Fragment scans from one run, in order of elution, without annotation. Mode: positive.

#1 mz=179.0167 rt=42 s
97.9386;0.495  100.9375;0.559  100.9995;1.000  134.9496;0.516  138.0658;0.387

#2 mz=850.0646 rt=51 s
122.9225;0.378  166.0426;0.467  334.9445;0.478  374.8049;0.322  402.8627;0.344
431.9415;0.422  433.8174;0.500  445.8769;0.344  451.9537;0.311  519.4344;0.400
543.9501;1.000  560.2764;0.244  613.8954;0.244  658.6680;0.289  670.7786;0.244
675.9693;0.233  676.9839;0.300  695.9974;0.500  745.6231;0.300  755.0990;0.355
808.0152;0.633  809.0025;0.433

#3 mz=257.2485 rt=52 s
96.0624;0.055  121.1041;0.517  126.0401;0.220  127.9084;0.297  134.9530;1.000
135.9548;0.417  152.9439;0.264  153.0720;0.527  161.0737;0.396  177.9065;0.396
185.1223;0.308  195.9181;0.461  198.9104;0.428  200.9170;0.396

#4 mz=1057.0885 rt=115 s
114.1007;0.251  134.9726;0.246  136.0738;0.651  137.0711;0.229  174.9955;0.166
515.0248;0.154  520.8138;0.177  556.5976;0.160  563.6825;0.137  590.8578;0.149
649.7682;0.292  678.6466;0.234  686.8169;0.234  796.3555;0.177  866.0914;0.206
869.8677;0.223  943.9809;1.000  944.9766;0.332  945.0138;0.343  946.0002;0.160
960.6512;0.200  1017.6037;0.149

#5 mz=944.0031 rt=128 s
329.2355;0.254  456.4587;0.212  522.7877;0.254  577.6907;0.212  601.8043;0.093
635.0536;0.263  680.2506;0.144  718.6265;0.169  745.0200;0.119  766.8104;0.161
944.0099;1.000

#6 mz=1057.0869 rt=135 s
54.0179;0.143  136.0726;0.466  393.9637;0.174  433.1627;0.081  669.8046;0.273
670.4332;0.180  870.7731;0.155  905.1122;0.242  922.9963;0.205  929.5143;0.068
943.9090;0.186  943.9954;1.000  944.1047;0.217  944.9997;0.286  945.9648;0.261
946.0383;0.360

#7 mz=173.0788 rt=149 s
106.9887;0.328  116.9267;0.226  116.9698;0.336  134.9404;0.255  138.9566;0.380
148.9485;0.226  156.9529;1.000

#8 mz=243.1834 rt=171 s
78.8720;0.065  93.0702;0.113  95.0899;0.092  101.9558;0.064  102.0905;1.000
103.1005;0.074  104.0994;0.071  121.1042;0.079  122.1116;0.076  123.1179;0.338
124.1182;0.086  125.1279;0.064  128.1059;0.125  129.1110;0.076  134.9772;0.062
184.1689;0.147  184.9680;0.085  193.0592;0.073  202.0669;0.059  206.0360;0.071
223.1805;0.058  234.0529;0.065

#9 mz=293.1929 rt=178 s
102.0764;0.486  102.0914;0.430  105.0641;0.402  115.0528;0.421  116.0586;0.542
123.1141;0.832  129.0703;0.411  130.0557;0.421  145.0458;0.542  146.0933;0.439
159.1019;0.393  160.1172;0.598  161.1120;0.467  202.1028;0.448  202.1184;1.000
206.9884;0.393  208.2331;0.430  215.9461;0.383  227.1257;0.551  249.1455;0.458
260.1343;0.495  261.1336;0.383

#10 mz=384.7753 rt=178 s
63.9577;0.224  101.9437;0.240  102.0915;0.230  111.0114;0.235  123.1139;0.250
124.0105;0.260  127.9129;0.271  134.0009;0.275  136.0213;0.357  163.0438;0.230
166.0578;0.224  202.1081;0.281  210.7625;0.255  216.7688;0.219  218.0131;0.291
220.9500;0.475  221.1077;1.000  247.1211;0.377  253.0774;0.939  257.9847;0.240
278.9628;0.260  334.8787;0.240

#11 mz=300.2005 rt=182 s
95.0857;0.412  99.0467;0.412  101.0254;0.461  102.0921;0.559  108.0887;0.392
116.1070;1.000  123.1167;0.373  124.1236;0.461  134.9773;0.373  140.1456;0.343
141.0636;0.343  145.0405;0.961  167.9175;0.363  169.1008;0.392  198.9695;0.412
202.1139;0.520  211.9722;0.480  212.1165;0.363  216.1159;0.422  227.1360;0.529
228.1228;0.402  245.1467;0.353

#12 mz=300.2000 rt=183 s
50.0741;0.241  93.0511;0.261  99.0456;0.387  102.0913;0.367  105.0377;0.236
115.0340;0.307  115.0638;0.256  116.1074;0.960  123.1167;1.000  124.1192;0.221
129.1677;0.271  132.0429;0.276  143.0947;0.271  144.0342;0.211  145.0494;0.663
180.9541;0.261  184.1273;0.246  184.1759;0.216  197.9462;0.226  202.1057;0.739
212.1129;0.387  216.1212;0.211

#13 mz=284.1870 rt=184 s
92.0630;0.140  95.0819;0.140  98.0548;0.150  99.0428;0.112  101.0235;0.126
102.0886;0.168  110.9403;0.164  123.1152;0.724  135.9527;0.119  143.0902;0.217
145.0499;1.000  146.0526;0.129  162.0809;0.077  171.0738;0.157  183.0809;0.108
198.9893;0.133  202.1076;0.913  225.0759;0.126  245.1624;0.164  246.1420;0.101
249.9821;0.140  250.9019;0.126

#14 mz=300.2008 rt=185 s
95.0896;0.201  97.1306;0.147  99.0430;0.518  101.0195;0.151  102.0901;0.406
105.9494;0.170  110.0949;0.154  115.0349;0.166  115.0724;0.216  123.1151;0.321
126.0559;0.154  145.0483;0.259  156.0663;0.151  159.0633;0.340  160.0701;0.143
191.0375;0.266  193.1340;0.174  193.1534;0.158  202.1064;1.000  216.1203;0.297
284.1875;0.193  285.1917;0.243

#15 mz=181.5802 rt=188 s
102.0139;0.380  121.0415;0.357  122.0398;1.000  123.0267;0.532  129.0445;0.608
132.0253;0.719  133.0323;0.515  134.0408;0.696  135.0453;0.438  137.0260;0.368
138.0289;0.573  147.0337;0.848  147.0585;0.462  148.0176;0.503  148.0529;0.877
153.0506;0.819  158.0368;0.544  164.0471;0.438  174.0353;0.438  175.0308;0.625
176.0081;0.450  178.0452;0.386

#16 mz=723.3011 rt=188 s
79.9681;0.062  94.0868;0.074  137.1433;0.053  214.1015;0.076  250.0479;0.060
261.1143;0.069  276.9362;0.080  296.1379;0.059  318.1597;0.268  326.2839;0.067
344.1374;0.459  344.2014;0.067  345.1432;0.149  358.4294;0.059  362.1490;1.000
363.1521;0.262  364.1491;0.069  375.4058;0.059  396.8167;0.076  406.0565;0.069
468.0248;0.059  561.0864;0.067

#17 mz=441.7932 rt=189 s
115.0359;0.049  158.0224;0.052  205.0685;0.076  216.1157;0.050  219.0531;0.061
221.0694;0.138  233.0838;0.076  241.0882;0.063  247.0890;0.083  261.1028;0.813
262.1039;0.109  263.1165;0.078  288.3428;0.054  312.9549;0.051  316.1471;0.065
318.1602;1.000  319.1628;0.223  341.2462;0.050  362.1458;0.347  363.1484;0.072
364.1506;0.060  423.2362;0.055

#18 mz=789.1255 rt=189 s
124.0704;0.042  146.1920;0.059  237.2429;0.062  258.2119;0.039  265.9936;0.044
287.7553;0.043  358.0643;0.048  373.0189;0.057  406.0511;1.000  406.1276;0.098
406.1772;0.039  406.3921;0.044  406.6507;0.052  407.0567;0.360  408.0426;0.104
409.0604;0.049  409.1752;0.043  471.9648;0.048  484.9823;0.062  506.9715;0.044
651.9268;0.043  742.6691;0.042

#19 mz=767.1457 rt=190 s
61.0919;0.104  137.0345;0.125  163.0455;0.299  164.0568;0.125  178.0261;0.106
195.0703;0.276  210.0596;0.172  217.0082;0.262  219.8745;0.104  239.1136;0.127
258.0222;0.187  259.0313;0.102  275.0511;0.212  276.0538;0.102  278.9564;0.577
280.9686;0.450  306.9868;0.483  339.0147;0.129  384.0695;1.000  384.1328;0.116
385.0703;0.158  386.0635;0.214

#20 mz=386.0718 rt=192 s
110.0186;0.138  135.0114;0.159  136.0205;0.792  137.0299;0.267  138.0309;0.111
152.0157;0.109  163.0446;0.375  195.0700;0.181  210.0365;0.355  212.0387;0.158
214.9908;0.142  215.9937;0.146  217.0092;0.387  220.9507;0.189  221.1056;1.000
221.9349;0.168  222.1119;0.193  247.1205;0.274  253.0794;0.673  254.0816;0.137
278.9556;0.177  279.0963;0.267

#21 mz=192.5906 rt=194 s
65.0929;0.396  113.1037;0.237  114.1156;0.249  118.9867;0.302  139.0508;0.799
139.0731;0.201  147.0090;0.278  149.0698;0.148  150.0508;0.195  159.0267;0.266
164.0411;0.497  166.0657;0.243  168.1807;0.272  177.0572;0.367  178.0644;0.189
179.0738;0.302  182.0185;0.266  183.0256;1.000  184.8138;0.089  187.0168;0.213

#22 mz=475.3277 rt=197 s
160.0094;0.286  177.9489;0.051  179.9618;0.229  190.9519;0.229  198.9384;0.303
282.8566;0.160  282.9939;0.211  313.1942;0.280  318.1735;0.177  323.2206;0.194
340.8932;0.194  341.2240;0.149  341.8199;0.177  359.1606;0.286  370.9915;0.177
373.0799;0.223  390.1795;0.126  401.2338;0.183  405.7997;0.257  455.1873;0.149
473.2666;0.217  475.3232;1.000

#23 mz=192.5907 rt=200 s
50.0022;0.205  92.0495;0.146  106.9638;0.176  109.0073;0.143  112.0287;0.161
113.1063;0.245  116.9265;0.183  119.8763;0.176  120.9509;0.143  139.0544;1.000
140.0471;0.271  146.0957;0.176  151.0349;0.179  161.1142;0.190  164.0486;0.154
170.0338;0.183  177.0591;0.403  177.1159;0.146  178.0632;0.176  183.0199;0.392
184.0270;0.165  187.0245;0.183

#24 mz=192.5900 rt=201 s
84.0815;0.273  86.0937;0.234  90.9757;0.288  99.8843;0.224  100.9874;0.195
113.1056;0.371  114.1094;0.224  119.0301;0.219  134.9403;0.195  139.0513;1.000
140.0499;0.512  142.9730;0.215  151.0573;0.200  177.0577;0.375  178.0598;0.342
179.0668;0.307  182.0158;0.205  182.1447;0.283  183.0278;0.571  184.0218;0.283
186.0198;0.259  187.0346;0.200

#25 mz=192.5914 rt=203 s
98.0823;0.286  111.0933;0.341  113.1068;0.540  117.9684;0.373  118.9259;0.349
119.0714;0.460  124.0305;0.317  139.0529;1.000  150.0430;0.302  151.0514;0.460
152.0150;0.357  152.0493;0.373  159.0242;0.437  164.0506;0.317  166.0637;0.317
177.0590;0.357  178.0630;0.389  179.0621;0.444  182.0141;0.325  183.0258;0.793
184.0255;0.571  187.0173;0.373

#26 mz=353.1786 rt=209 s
108.0379;0.263  123.1586;0.204  128.0660;0.281  130.0422;0.245  144.0818;0.611
156.0115;0.270  158.0918;0.186  206.0703;0.311  216.0865;0.204  217.0912;0.192
218.0955;0.527  225.1622;0.174  230.0964;0.389  231.1022;0.234  244.1146;1.000
245.1189;0.683  258.1219;0.222  258.9222;0.329  260.1418;0.785  275.0779;0.192
302.9830;0.216  353.1734;0.210

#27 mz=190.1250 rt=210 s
63.0062;0.240  77.1108;0.260  98.9754;0.214  109.0781;0.255  113.1064;0.438
115.0553;0.297  123.0284;0.203  126.0358;0.266  131.0065;0.260  135.1693;0.234
137.0433;0.245  139.0546;1.000  146.1560;0.214  152.0666;0.229  152.0838;0.224
159.0253;0.208  165.0566;0.250  177.0573;0.672  178.0641;0.500  179.0594;0.286
183.0259;0.484  188.1107;0.271

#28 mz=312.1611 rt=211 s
105.0683;0.464  107.0523;0.548  116.0631;0.518  122.0705;1.000  143.0435;0.325
143.9912;0.319  152.0519;0.313  160.0745;0.307  161.0595;0.494  163.0961;0.307
174.0859;0.301  176.1123;0.361  178.0835;0.452  191.0816;0.668  198.0991;0.524
221.0912;0.410  238.0930;0.458  242.0806;0.355  252.1063;0.325  257.1085;0.380
261.1082;0.331  294.1299;0.307

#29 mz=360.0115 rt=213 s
49.9530;0.205  92.1126;0.239  124.1214;0.175  134.9264;0.205  145.0559;0.179
153.0154;0.201  178.0247;0.188  179.0339;0.184  195.0917;0.171  203.0698;0.197
205.0345;0.214  219.0492;0.214  221.0697;0.248  234.0835;0.252  261.1020;1.000
262.1221;0.222  275.1176;0.184  280.1420;0.188  301.1151;0.192  312.2267;0.154
318.1636;0.179  319.1581;0.188

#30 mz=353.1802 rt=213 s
83.9484;0.314  107.9915;0.333  117.0708;0.289  129.0749;0.296  130.0652;0.553
132.0748;0.428  143.0802;0.478  145.0873;0.283  156.0735;0.258  158.0943;0.277
175.0668;0.283  194.0561;0.271  208.0850;0.314  217.0887;0.264  218.0900;0.371
231.1001;0.289  240.9082;0.321  244.1122;0.528  260.0574;0.289  260.1396;1.000
261.1519;0.333  318.1987;0.283

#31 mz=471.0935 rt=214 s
109.1030;0.404  112.1110;0.440  116.1059;0.707  135.0467;0.404  143.0898;0.468
165.1359;0.395  169.0455;0.504  205.1486;0.404  209.9659;0.404  277.0558;0.413
303.0529;0.449  325.0301;0.587  326.0219;0.798  327.0217;0.367  342.2511;0.413
345.0061;0.449  358.9973;0.725  360.0067;0.679  377.0155;1.000  378.0255;0.376
395.0300;0.449  396.0206;0.349

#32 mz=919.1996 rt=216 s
85.0223;0.116  149.9436;0.090  169.0520;0.090  175.9872;0.118  321.9223;0.097
325.0298;0.297  326.0337;0.160  453.9386;0.118  471.0869;1.000  471.1438;0.093
472.0912;0.108  473.0896;0.108  474.0732;0.091  565.9600;0.131  617.4811;0.127
629.0549;0.183  657.9596;0.099  661.0371;0.119  710.7143;0.095  789.9852;0.271
820.6008;0.103  899.6951;0.099

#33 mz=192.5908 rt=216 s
88.0271;0.202  103.0360;0.250  110.0573;0.274  113.1067;0.855  115.0553;0.436
116.0609;0.210  133.0213;0.198  139.0537;1.000  139.1061;0.254  144.0366;0.230
146.0165;0.210  151.0511;0.306  155.0436;0.202  164.0510;0.226  165.0771;0.230
169.0664;0.242  177.0547;0.750  178.0654;0.306  178.8531;0.202  183.0269;0.887
184.0311;0.932  187.0160;0.306

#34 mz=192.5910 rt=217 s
79.9611;0.124  107.0710;0.146  113.0381;0.177  113.1070;0.918  114.1085;0.135
120.0825;0.143  123.9973;0.127  135.0444;0.140  136.0246;0.148  138.8878;0.130
139.0529;0.574  140.0559;0.323  150.0401;0.146  151.0508;0.140  159.0250;0.153
177.0556;0.614  178.0620;0.743  181.9595;0.138  183.0252;1.000  184.0236;0.148
185.0325;0.209  188.2144;0.132

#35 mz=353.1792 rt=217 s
47.9713;0.139  65.9775;0.160  117.0687;0.250  118.0788;0.154  128.0864;0.166
138.0283;0.178  144.0782;0.166  146.0948;0.187  147.9469;0.175  168.0930;0.157
184.0948;0.184  208.0909;0.259  219.1079;0.154  230.0992;0.178  231.1005;0.274
244.1143;0.205  246.1263;0.133  252.1519;0.157  258.1224;0.145  260.1416;1.000
262.1674;0.151  277.1706;0.208

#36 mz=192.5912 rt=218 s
58.9136;0.133  98.0876;0.237  107.9337;0.119  113.1072;0.584  121.0978;0.126
124.0550;0.115  138.9889;0.146  139.0527;1.000  140.0434;0.173  150.0486;0.115
151.0514;0.281  159.0213;0.186  164.0452;0.208  165.0678;0.161  166.0649;0.164
177.0570;0.434  177.0853;0.115  178.0632;0.383  183.0263;0.845  184.0282;0.341
185.0193;0.119  187.0195;0.305

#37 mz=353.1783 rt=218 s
106.0385;0.138  115.0554;0.113  130.0628;0.118  143.0830;0.229  144.0815;0.195
145.0226;0.109  145.0873;0.113  156.0769;0.231  176.9577;0.111  184.1167;0.166
188.1628;0.120  208.0866;0.113  218.0927;0.243  230.0951;0.304  231.1035;0.274
232.1099;0.111  258.1293;0.175  259.1182;0.113  260.1404;1.000  261.1399;0.166
277.1629;0.118  317.2023;0.152

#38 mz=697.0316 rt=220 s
124.0262;0.164  157.9770;0.201  176.0137;0.226  186.0648;0.729  187.0749;0.352
244.1135;0.277  265.9601;0.182  283.9228;0.189  321.0351;0.283  331.9282;0.195
360.0114;1.000  361.0022;0.170  361.9962;0.214  392.8902;0.271  406.1617;0.251
431.9791;0.176  432.9643;0.251  442.0943;0.233  466.7908;0.220  515.2066;0.233
528.8217;0.226  665.9165;0.176

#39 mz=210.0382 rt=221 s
54.0676;0.270  109.0137;0.321  120.0879;0.307  124.0417;0.321  126.0448;0.226
139.0533;1.000  139.0780;0.292  140.0570;0.548  155.9148;0.321  160.0224;0.307
165.0581;0.394  167.0779;0.336  170.0159;0.270  170.1068;0.248  177.0528;0.270
183.0239;0.664  184.0193;0.321  187.0122;0.314  188.9306;0.204  204.0554;0.372
208.0267;0.197  210.0363;0.934

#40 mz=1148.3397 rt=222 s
107.9668;0.215  217.0124;0.123  261.9677;0.123  318.0368;0.157  321.0208;0.169
322.0351;0.172  382.0085;0.188  382.9953;0.115  406.1526;1.000  407.1576;0.402
408.1580;0.142  409.1192;0.107  409.1555;0.188  409.7475;0.126  414.7141;0.111
450.3179;0.092  637.8306;0.234  666.8359;0.115  794.7231;0.100  858.8563;0.092
1055.7474;0.149  1122.9438;0.176

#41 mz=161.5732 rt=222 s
63.0205;0.077  111.0943;0.083  113.0359;0.071  113.1059;0.139  114.0477;0.077
115.0575;0.092  116.0498;0.076  118.9651;0.069  119.0737;0.071  127.9086;0.126
133.9642;0.072  137.0336;0.083  139.0537;1.000  139.1461;0.079  140.0503;0.247
150.0464;0.146  151.0528;0.096  152.0609;0.171  155.0437;0.069  159.0259;0.077

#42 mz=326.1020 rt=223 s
102.0947;0.047  141.0685;0.058  164.2012;0.049  172.9717;0.048  177.0497;0.051
178.0601;0.047  180.0788;0.119  181.0893;0.054  183.0890;0.057  198.0686;0.102
218.0815;0.071  227.0731;0.300  228.0765;0.137  229.0861;0.072  242.0962;0.063
245.0659;0.095  246.0702;0.172  247.0809;0.183  274.0642;0.137  306.0913;1.000
307.0981;0.137  326.0980;0.065

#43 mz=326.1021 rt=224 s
152.0609;0.072  153.0699;0.064  157.0429;0.052  171.0603;0.064  177.0514;0.180
180.0776;0.096  185.0372;0.050  198.0702;0.133  199.0779;0.083  205.0397;0.050
208.0551;0.049  208.0790;0.050  218.0735;0.085  226.0619;0.140  227.0725;0.540
228.0786;0.070  246.0710;0.434  247.0778;0.083  256.0533;0.060  274.0638;0.084
306.0929;1.000  307.0975;0.135

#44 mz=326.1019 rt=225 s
151.0521;0.050  152.0583;0.053  153.0670;0.102  157.0454;0.040  177.0478;0.052
180.0807;0.037  198.0702;0.099  199.0769;0.113  200.0872;0.037  208.0729;0.053
211.0372;0.048  214.0592;0.045  226.0632;0.060  227.0730;0.320  228.0739;0.051
246.0722;0.155  247.0763;0.069  274.0645;0.114  276.0741;0.039  306.0932;1.000
307.0945;0.113  326.0993;0.047

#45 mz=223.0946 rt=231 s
115.0554;1.000  150.0608;0.189  163.0429;0.434  163.0658;0.170  178.0184;0.490
190.9717;0.585  204.1409;0.830  221.1872;0.792

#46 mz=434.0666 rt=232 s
65.9598;0.245  104.0467;0.323  105.0314;0.251  156.0112;0.479  166.9674;0.251
195.9785;0.270  198.9727;0.234  213.9854;0.281  221.0629;0.258  222.1207;0.245
236.8725;0.305  251.9879;0.305  280.1391;0.270  315.0080;0.623  333.0202;1.000
333.0571;0.240  335.0192;0.299  337.0428;0.293  351.0319;0.886  362.9626;0.323
369.0458;0.575  402.0127;0.293

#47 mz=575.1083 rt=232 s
105.0301;0.075  106.0336;0.083  154.0417;0.077  156.0096;0.064  202.1127;0.069
232.1330;0.077  233.0740;0.069  248.1512;0.073  299.0456;1.000  300.0531;0.347
301.0436;0.125  302.0406;0.080  314.1082;0.065  315.0165;0.065  317.0429;0.099
351.0332;0.125  355.0395;0.067  420.2535;0.085  430.9251;0.067  454.3271;0.080
466.0216;0.067  572.0140;0.104

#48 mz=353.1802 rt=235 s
106.0171;0.256  117.0708;0.234  128.0572;0.300  129.0795;0.251  130.0623;0.383
141.0661;0.229  143.0851;0.335  144.0778;0.370  167.0812;0.242  169.0907;0.220
207.2608;0.234  219.1004;0.339  220.0666;0.229  230.0964;0.361  231.0931;0.339
232.1137;0.414  233.1175;0.357  243.1068;0.361  244.1117;0.507  245.1206;0.300
260.1404;1.000  317.0886;0.229

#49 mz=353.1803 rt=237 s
75.9234;0.124  106.0458;0.132  113.1270;0.147  117.0752;0.137  143.0795;0.142
144.0815;0.229  147.1032;0.127  158.0369;0.169  158.0910;0.164  165.0747;0.209
168.0827;0.152  179.9381;0.134  218.0986;0.356  219.0944;0.139  230.0930;0.398
231.0967;0.231  258.1264;0.266  260.1422;1.000  261.1434;0.256  262.1506;0.144
296.1144;0.127  353.1750;0.134

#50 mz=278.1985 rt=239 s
101.9498;0.289  109.0594;0.277  111.0670;1.000  122.1007;0.346  149.0262;0.296
150.9665;0.258  152.1087;0.327  154.1205;0.239  154.9221;0.251  161.0587;0.283
180.9139;0.251  184.0489;0.245  186.9277;0.214  188.1025;0.239  196.0381;0.208
209.1275;0.296  210.1275;0.245  219.0578;0.264  235.1506;0.302  263.1738;0.214
270.1879;0.308  276.2645;0.283

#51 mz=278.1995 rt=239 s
77.8905;0.126  98.0982;0.209  103.0531;0.121  103.0587;0.167  104.0608;0.151
111.0664;1.000  112.0036;0.112  134.0978;0.126  136.9827;0.136  137.0836;0.126
141.1157;0.153  151.0990;0.112  152.1088;0.252  154.1196;0.117  155.1279;0.138
168.1730;0.119  170.9905;0.126  177.1562;0.117  209.1275;0.131  220.1226;0.119
221.0952;0.134  276.1752;0.134

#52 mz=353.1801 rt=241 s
108.0308;0.088  117.0687;0.178  130.0643;0.377  139.8888;0.091  143.0849;0.126
144.0852;0.233  156.0755;0.175  158.1008;0.125  170.1014;0.122  193.0609;0.129
207.0744;0.091  218.0917;0.143  219.0975;0.193  230.0937;0.226  231.1014;0.153
232.1048;0.122  244.1114;0.129  245.1221;0.251  249.7491;0.090  258.1269;0.255
260.1414;1.000  261.1481;0.105

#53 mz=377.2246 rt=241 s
101.9478;0.318  106.0641;0.293  128.0706;0.268  130.0637;0.478  130.1036;0.312
134.0954;0.242  135.0721;0.280  143.8335;0.248  145.0847;0.287  146.0957;0.325
156.0812;0.503  156.1035;0.388  219.1007;0.357  230.0972;0.325  236.0151;0.350
244.1240;0.299  245.1134;0.439  258.1239;0.401  260.1425;1.000  261.1439;0.694
318.1099;0.338  377.2196;0.414

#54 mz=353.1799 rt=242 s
106.0403;0.126  115.0534;0.119  117.0680;0.199  128.0610;0.171  129.0692;0.118
130.0637;0.269  143.0858;0.148  144.0802;0.178  156.0793;0.216  158.0935;0.146
206.0720;0.124  217.0843;0.260  218.0929;0.355  219.0971;0.107  230.0936;0.410
231.1009;0.298  232.1080;0.213  244.1089;0.190  245.1148;0.295  258.1239;0.148
260.1397;1.000  261.1435;0.261

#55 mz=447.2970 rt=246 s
49.9150;0.115  131.0793;0.145  149.8095;0.082  179.0793;0.063  191.2300;0.097
193.1173;0.119  223.0705;0.149  226.9788;0.152  273.9337;0.037  296.1518;0.182
298.8640;0.126  316.8828;0.126  341.2273;0.130  342.0117;0.100  371.1529;0.093
390.1328;0.078  428.1398;0.164  445.2918;0.104  447.2940;1.000

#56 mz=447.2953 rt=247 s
78.0504;0.200  97.9877;0.218  143.0849;0.214  165.0668;0.173  176.9892;0.164
183.0295;0.245  252.0601;0.191  254.7850;0.095  262.0673;0.177  271.0882;0.105
293.8681;0.146  302.8826;0.132  313.1980;0.214  323.0134;0.150  323.2245;0.123
324.2057;0.186  324.8618;0.168  335.3451;0.127  343.1094;0.195  364.9821;0.091
431.1432;0.205  447.2916;1.000

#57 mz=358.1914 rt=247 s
108.0362;0.136  118.0660;0.122  128.0580;0.127  129.0673;0.127  130.0654;0.217
131.0671;0.214  143.0837;0.124  144.0821;0.209  145.0881;0.163  156.0818;0.151
167.0828;0.137  211.0863;0.166  218.0929;0.521  219.0976;0.250  230.0963;0.174
231.1014;0.249  244.1116;0.198  245.1141;0.218  246.1215;0.195  260.1400;0.420
261.1453;1.000  262.1459;0.179

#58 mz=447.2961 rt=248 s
107.9668;0.114  118.9543;0.146  153.0363;0.032  179.1648;0.087  190.0540;0.075
194.0952;0.075  199.1860;0.112  213.0141;0.114  218.9755;0.063  224.0768;0.075
232.0661;0.080  232.7974;0.073  234.9311;0.058  237.1083;0.080  279.2136;0.092
281.1126;0.102  303.0603;0.078  322.0237;0.138  330.1356;0.107  389.2453;0.070
418.2196;0.107  447.2922;1.000

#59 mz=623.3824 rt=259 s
130.0694;0.322  144.0746;0.336  145.0941;0.286  149.0260;0.307  162.1010;0.264
177.1083;0.322  184.1324;0.322  197.0648;0.400  218.9162;0.257  258.1477;0.300
272.9954;0.300  275.1207;0.271  276.1388;1.000  333.1950;0.264  335.1767;0.322
336.1729;0.293  337.1991;0.329  338.1940;0.279  379.9042;0.357  499.3544;0.343
523.3014;0.279  571.3068;0.471

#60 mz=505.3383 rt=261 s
102.0504;0.085  147.1612;0.074  153.0895;0.080  154.0786;0.083  168.9147;0.071
171.1189;0.127  172.1234;0.083  173.1302;0.093  192.0761;0.085  219.2318;0.089
233.1184;0.086  262.1482;0.077  280.9357;0.075  332.9624;0.089  342.2256;0.088
466.2667;0.077  467.2702;0.115  468.2538;0.118  468.2903;0.086  485.2863;0.097
502.2862;0.077  505.3345;1.000

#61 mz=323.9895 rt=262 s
112.9790;0.257  117.0557;0.396  123.1191;0.261  129.0210;0.347  139.9857;0.252
142.9924;0.261  144.0416;0.248  144.0650;1.000  154.9987;0.275  155.9840;0.414
157.0179;0.374  158.0163;0.365  165.0134;0.387  179.0346;0.347  179.9944;0.257
181.0314;0.311  204.9836;0.549  220.9822;0.333  228.1714;0.261  246.0892;0.239
286.9461;0.239  306.9654;0.406

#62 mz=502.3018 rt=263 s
132.0934;0.840  143.0876;0.667  171.1146;0.760  172.1248;0.533  188.7831;0.600
191.0625;0.573  231.1339;0.547  233.1170;0.560  234.1266;0.520  243.1226;0.560
308.9441;0.600  382.4506;0.533  383.1749;0.653  385.9227;0.707  404.2788;0.560
409.9051;0.547  460.4526;0.653  466.2712;1.000  467.2771;0.573  481.6533;0.533
484.2723;0.680  484.7641;0.560

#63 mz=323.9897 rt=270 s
116.0507;0.441  117.0565;0.829  128.0484;0.537  129.0199;0.516  131.9662;0.391
142.0014;0.721  143.0608;0.363  144.0661;0.736  155.9840;0.665  157.0127;0.457
157.9985;0.419  159.9945;0.363  162.0139;0.339  164.0263;0.776  179.0141;0.478
179.0343;1.000  187.9547;0.541  204.9811;0.910  206.9813;0.416  220.9765;0.649
258.9891;0.366  306.9568;0.491

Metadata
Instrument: maXis
Study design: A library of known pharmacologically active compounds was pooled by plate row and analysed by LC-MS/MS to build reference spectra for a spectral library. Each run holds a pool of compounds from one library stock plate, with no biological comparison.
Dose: 10 µM
Run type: standard
Extract: methanol
Study: NIH Pharmacologically Active Library
